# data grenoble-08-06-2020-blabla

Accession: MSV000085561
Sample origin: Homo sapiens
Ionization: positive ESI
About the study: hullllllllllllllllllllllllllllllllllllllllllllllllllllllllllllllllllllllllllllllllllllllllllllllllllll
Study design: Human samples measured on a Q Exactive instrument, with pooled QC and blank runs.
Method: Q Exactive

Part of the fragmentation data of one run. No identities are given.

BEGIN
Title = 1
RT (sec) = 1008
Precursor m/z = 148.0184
m/e | Relative
:-: | :-:
148.018 | 100
97.008 | 91
138.034 | 78
130.008 | 47
120.045 | 42
92.050 | 34
END

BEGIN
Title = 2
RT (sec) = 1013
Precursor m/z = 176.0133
m/e | Relative
:-: | :-:
125.003 | 100
97.008 | 32
106.992 | 28
176.013 | 20
158.003 | 20
146.961 | 18
128.951 | 15
55.935 | 14
153.956 | 9
78.998 | 8
135.945 | 8
88.969 | 4
125.961 | 3
148.018 | 3
72.938 | 3
90.948 | 3
158.961 | 3
107.951 | 3
130.065 | 2
166.029 | 2
130.008 | 2
102.055 | 2
130.050 | 1
138.034 | 1
89.940 | 1
60.987 | 1
127.007 | 1
108.958 | 1
END

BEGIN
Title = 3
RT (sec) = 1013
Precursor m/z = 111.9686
m/e | Relative
:-: | :-:
89.002 | 100
98.008 | 89
70.942 | 22
88.953 | 11
97.010 | 10
88.005 | 9
79.997 | 4
107.013 | 4
106.963 | 4
84.081 | 4
111.968 | 3
68.050 | 3
84.045 | 3
77.013 | 2
70.066 | 2
67.055 | 2
55.055 | 2
56.050 | 1
86.018 | 1
59.931 | 1
55.019 | 1
81.887 | 1
END

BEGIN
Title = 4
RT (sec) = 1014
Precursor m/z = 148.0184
m/e | Relative
:-: | :-:
97.008 | 100
148.018 | 91
138.034 | 84
120.044 | 49
120.080 | 47
92.050 | 40
130.029 | 37
120.023 | 29
128.954 | 26
END

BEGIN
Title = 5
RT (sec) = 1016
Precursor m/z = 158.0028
m/e | Relative
:-: | :-:
125.003 | 100
97.008 | 39
106.992 | 26
55.935 | 15
78.998 | 12
146.961 | 9
128.951 | 8
153.956 | 6
135.945 | 4
111.969 | 4
72.938 | 4
70.942 | 3
90.948 | 3
129.979 | 3
125.961 | 2
107.951 | 2
88.953 | 2
88.969 | 2
158.004 | 1
148.018 | 1
54.948 | 1
112.076 | 1
105.935 | 1
84.045 | 1
60.987 | 1
89.940 | 1
END

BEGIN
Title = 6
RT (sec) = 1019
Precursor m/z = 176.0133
m/e | Relative
:-: | :-:
125.003 | 100
97.008 | 30
106.992 | 29
158.003 | 20
146.961 | 19
176.013 | 17
128.951 | 15
55.935 | 12
135.945 | 8
78.998 | 8
153.956 | 8
88.969 | 4
90.948 | 4
72.938 | 4
125.961 | 4
130.065 | 3
148.018 | 3
107.951 | 3
158.961 | 2
166.029 | 2
102.055 | 1
130.050 | 1
120.024 | 1
152.997 | 1
130.008 | 1
70.958 | 1
END

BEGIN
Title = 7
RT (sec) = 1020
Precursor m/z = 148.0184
m/e | Relative
:-: | :-:
138.034 | 100
97.008 | 86
END

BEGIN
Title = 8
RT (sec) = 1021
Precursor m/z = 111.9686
m/e | Relative
:-: | :-:
89.002 | 100
98.008 | 90
70.942 | 24
88.005 | 11
88.953 | 11
97.010 | 8
107.013 | 7
84.081 | 4
68.050 | 3
56.050 | 3
79.997 | 3
70.066 | 3
84.045 | 3
67.055 | 2
111.968 | 2
88.969 | 2
83.086 | 2
106.015 | 2
73.005 | 2
106.963 | 2
77.013 | 1
95.049 | 1
105.092 | 1
94.029 | 1
69.071 | 1
100.015 | 1
END

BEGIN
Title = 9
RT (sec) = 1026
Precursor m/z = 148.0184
m/e | Relative
:-: | :-:
138.034 | 100
148.019 | 87
97.008 | 73
130.029 | 46
130.087 | 44
63.883 | 35
92.050 | 35
106.096 | 33
109.868 | 30
71.029 | 29
66.065 | 27
96.947 | 27
END

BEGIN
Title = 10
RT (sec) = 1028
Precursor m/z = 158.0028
m/e | Relative
:-: | :-:
125.003 | 100
97.008 | 41
106.992 | 26
55.935 | 16
78.998 | 12
146.961 | 9
128.951 | 8
153.956 | 6
111.968 | 5
135.945 | 4
72.938 | 4
70.942 | 3
129.979 | 3
90.948 | 3
125.961 | 3
88.953 | 2
88.969 | 2
158.003 | 2
112.076 | 1
107.951 | 1
54.948 | 1
89.940 | 1
148.019 | 1
84.045 | 1
END

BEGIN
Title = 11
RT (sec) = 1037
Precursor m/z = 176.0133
m/e | Relative
:-: | :-:
125.003 | 100
97.008 | 28
106.992 | 28
146.961 | 22
176.013 | 19
158.003 | 19
128.951 | 17
55.935 | 15
153.956 | 11
78.998 | 9
135.945 | 8
88.969 | 5
125.961 | 5
90.948 | 4
72.938 | 4
158.961 | 4
107.951 | 4
130.065 | 3
148.018 | 3
166.029 | 2
70.959 | 2
89.940 | 2
130.050 | 1
108.959 | 1
102.056 | 1
END

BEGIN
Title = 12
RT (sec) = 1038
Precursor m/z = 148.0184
m/e | Relative
:-: | :-:
148.018 | 100
97.008 | 71
130.029 | 54
120.044 | 41
138.033 | 37
120.023 | 35
92.050 | 33
120.081 | 30
END

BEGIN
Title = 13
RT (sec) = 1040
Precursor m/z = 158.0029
m/e | Relative
:-: | :-:
125.003 | 100
97.008 | 41
106.992 | 27
55.935 | 13
146.961 | 10
78.998 | 10
128.951 | 8
153.956 | 6
135.945 | 5
111.969 | 4
72.938 | 4
70.942 | 3
129.979 | 3
125.961 | 3
90.948 | 3
88.969 | 2
107.951 | 2
88.953 | 2
112.076 | 1
158.003 | 1
84.045 | 1
60.987 | 1
54.948 | 1
148.018 | 1
143.013 | 1
END

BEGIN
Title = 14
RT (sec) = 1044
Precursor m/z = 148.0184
m/e | Relative
:-: | :-:
148.018 | 100
97.008 | 93
120.044 | 71
138.034 | 42
92.050 | 37
102.857 | 36
105.071 | 36
125.083 | 34
END

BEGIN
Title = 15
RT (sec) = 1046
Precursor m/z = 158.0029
m/e | Relative
:-: | :-:
125.003 | 100
97.008 | 41
106.992 | 27
55.935 | 13
78.998 | 12
146.961 | 9
128.951 | 8
153.956 | 5
135.945 | 4
111.969 | 4
90.948 | 3
72.938 | 3
125.961 | 3
70.942 | 3
129.979 | 3
88.969 | 2
158.003 | 2
88.953 | 1
148.018 | 1
54.948 | 1
107.951 | 1
END

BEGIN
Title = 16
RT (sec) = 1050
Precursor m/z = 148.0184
m/e | Relative
:-: | :-:
97.008 | 100
138.034 | 98
148.019 | 95
120.045 | 62
120.080 | 45
END

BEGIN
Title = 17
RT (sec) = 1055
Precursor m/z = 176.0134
m/e | Relative
:-: | :-:
125.003 | 100
106.992 | 29
97.008 | 28
176.013 | 21
158.003 | 20
146.961 | 18
128.951 | 15
55.935 | 11
153.956 | 8
78.998 | 7
135.945 | 6
125.961 | 4
88.969 | 4
90.948 | 3
158.961 | 3
130.065 | 3
148.018 | 3
72.938 | 3
166.029 | 2
107.951 | 2
152.997 | 1
89.940 | 1
130.050 | 1
130.008 | 1
120.024 | 1
102.055 | 1
70.959 | 1
END

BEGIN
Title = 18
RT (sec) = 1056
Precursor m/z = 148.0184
m/e | Relative
:-: | :-:
148.018 | 100
97.008 | 86
138.034 | 58
120.045 | 40
130.028 | 39
END

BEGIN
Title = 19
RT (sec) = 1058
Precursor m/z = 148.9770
m/e | Relative
:-: | :-:
148.977 | 100
131.048 | 70
121.065 | 63
105.964 | 53
68.971 | 52
121.029 | 48
139.029 | 46
107.906 | 41
95.049 | 41
79.055 | 38
105.034 | 32
END

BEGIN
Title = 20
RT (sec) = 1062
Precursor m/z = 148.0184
m/e | Relative
:-: | :-:
148.018 | 100
97.008 | 81
138.034 | 50
92.050 | 43
130.029 | 42
END

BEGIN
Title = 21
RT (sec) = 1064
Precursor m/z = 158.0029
m/e | Relative
:-: | :-:
125.003 | 100
97.008 | 40
106.992 | 25
55.935 | 12
78.998 | 12
146.961 | 9
128.951 | 7
153.956 | 5
111.969 | 4
135.945 | 4
72.938 | 3
125.961 | 3
90.948 | 2
70.942 | 2
129.979 | 2
88.969 | 2
107.951 | 2
88.953 | 2
158.003 | 1
89.940 | 1
84.045 | 1
54.948 | 1
112.076 | 1
END

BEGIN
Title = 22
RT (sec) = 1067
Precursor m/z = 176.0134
m/e | Relative
:-: | :-:
125.003 | 100
97.008 | 32
106.992 | 30
176.013 | 21
158.003 | 20
146.961 | 17
128.951 | 13
55.935 | 12
78.998 | 8
153.956 | 7
135.945 | 6
125.961 | 4
88.969 | 4
72.938 | 3
158.961 | 3
148.018 | 3
90.948 | 2
130.065 | 2
107.951 | 2
70.959 | 1
152.997 | 1
60.987 | 1
102.055 | 1
130.008 | 1
END

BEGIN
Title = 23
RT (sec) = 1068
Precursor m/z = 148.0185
m/e | Relative
:-: | :-:
148.019 | 100
138.034 | 76
97.008 | 66
130.987 | 48
120.045 | 44
END

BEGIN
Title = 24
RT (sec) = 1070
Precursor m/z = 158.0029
m/e | Relative
:-: | :-:
125.003 | 100
97.008 | 41
106.992 | 25
78.998 | 12
55.935 | 12
146.961 | 8
128.951 | 6
153.956 | 5
111.969 | 4
72.938 | 3
135.945 | 3
125.961 | 2
90.948 | 2
70.942 | 2
129.979 | 2
88.969 | 2
158.003 | 1
88.953 | 1
107.951 | 1
148.018 | 1
112.112 | 1
54.948 | 1
112.076 | 1
60.987 | 1
END

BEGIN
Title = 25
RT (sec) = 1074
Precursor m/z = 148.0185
m/e | Relative
:-: | :-:
97.008 | 100
130.029 | 49
83.018 | 30
END

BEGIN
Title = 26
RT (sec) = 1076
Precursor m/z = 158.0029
m/e | Relative
:-: | :-:
125.003 | 100
97.008 | 40
106.992 | 25
78.998 | 12
55.935 | 12
146.961 | 8
128.951 | 7
153.956 | 4
135.945 | 4
111.968 | 3
72.938 | 3
129.979 | 2
125.961 | 2
70.942 | 2
90.948 | 2
88.969 | 2
158.003 | 2
88.953 | 1
107.951 | 1
148.018 | 1
54.948 | 1
60.987 | 1
END

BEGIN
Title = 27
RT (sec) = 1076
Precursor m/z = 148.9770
m/e | Relative
:-: | :-:
93.070 | 100
121.028 | 88
148.976 | 81
139.030 | 63
81.070 | 53
121.101 | 44
119.864 | 44
68.973 | 42
143.927 | 36
80.935 | 35
END

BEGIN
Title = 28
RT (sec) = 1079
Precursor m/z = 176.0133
m/e | Relative
:-: | :-:
125.003 | 100
106.992 | 30
97.008 | 30
176.013 | 20
158.003 | 20
146.961 | 15
128.951 | 13
55.935 | 11
78.998 | 8
135.945 | 7
153.956 | 7
125.961 | 4
72.938 | 3
130.065 | 3
148.018 | 3
88.969 | 3
158.961 | 3
102.055 | 2
90.948 | 2
60.987 | 1
166.029 | 1
127.006 | 1
END
